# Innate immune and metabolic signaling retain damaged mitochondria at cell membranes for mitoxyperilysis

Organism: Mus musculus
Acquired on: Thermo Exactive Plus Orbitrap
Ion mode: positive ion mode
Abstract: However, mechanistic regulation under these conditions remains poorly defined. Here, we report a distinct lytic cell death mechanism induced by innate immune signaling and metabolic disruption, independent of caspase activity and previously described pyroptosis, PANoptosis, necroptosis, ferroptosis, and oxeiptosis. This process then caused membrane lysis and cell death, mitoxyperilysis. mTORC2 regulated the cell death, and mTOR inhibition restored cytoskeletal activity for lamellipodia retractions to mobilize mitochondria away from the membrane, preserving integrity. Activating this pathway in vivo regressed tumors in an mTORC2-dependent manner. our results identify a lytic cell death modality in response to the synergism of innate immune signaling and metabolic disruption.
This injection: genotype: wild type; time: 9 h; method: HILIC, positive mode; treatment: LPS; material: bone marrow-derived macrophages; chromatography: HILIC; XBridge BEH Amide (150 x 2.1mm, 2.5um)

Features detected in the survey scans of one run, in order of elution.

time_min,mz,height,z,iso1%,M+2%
36.52,155.9741,5.4e5,-,-,-
36.64,113.0596,4.7e5,-,-,-
36.72,312.2887,6.3e5,-,-,-
36.96,146.1650,1.3e6,-,-,-
37.16,155.9740,2.2e5,-,-,-
37.41,119.0854,7.5e5,-,-,-
37.57,157.0858,2.5e5,-,-,-
38.06,295.2623,2.9e5,1,24,-
38.10,269.2468,1.0e6,-,-,-
38.10,298.2812,6.6e5,-,-,-
38.18,208.1904,8.1e5,-,-,-
38.22,69.0699,2.3e5,-,-,-
38.26,62.0488,2.6e5,-,-,-
38.30,288.2888,1.8e6,1,17,-
38.30,286.2732,6.0e5,-,-,-
38.63,272.2657,8.1e5,-,-,-
38.79,265.2519,3.5e5,-,-,-
39.15,209.0958,2.2e5,-,-,-
39.20,101.0596,4.4e5,-,-,-
39.36,139.1117,3.0e5,-,-,-
39.40,139.0753,2.9e5,-,-,-
39.72,223.1113,2.6e5,-,-,-
39.80,141.0909,4.3e5,-,-,-
39.93,241.1945,2.3e5,-,-,-
39.97,161.0239,4.9e5,-,-,-
39.97,235.1687,2.2e5,-,-,-
40.29,111.0803,3.9e5,-,-,-
40.29,273.2205,2.8e5,-,-,-
40.29,125.0596,2.6e5,-,-,-
40.29,127.1116,2.6e5,-,-,-
40.58,85.0647,3.0e5,-,-,-
40.58,129.0909,2.7e5,-,-,-
40.74,127.0752,3.7e5,-,-,-
40.74,143.1066,3.1e5,-,-,-
40.74,61.0416,2.9e5,-,-,-
40.82,104.0705,2.7e5,-,-,-
40.82,118.0497,2.2e5,-,-,-
40.86,169.0857,3.4e5,-,-,-
40.90,153.0909,2.9e5,-,-,-
41.23,81.0698,2.8e5,-,-,-
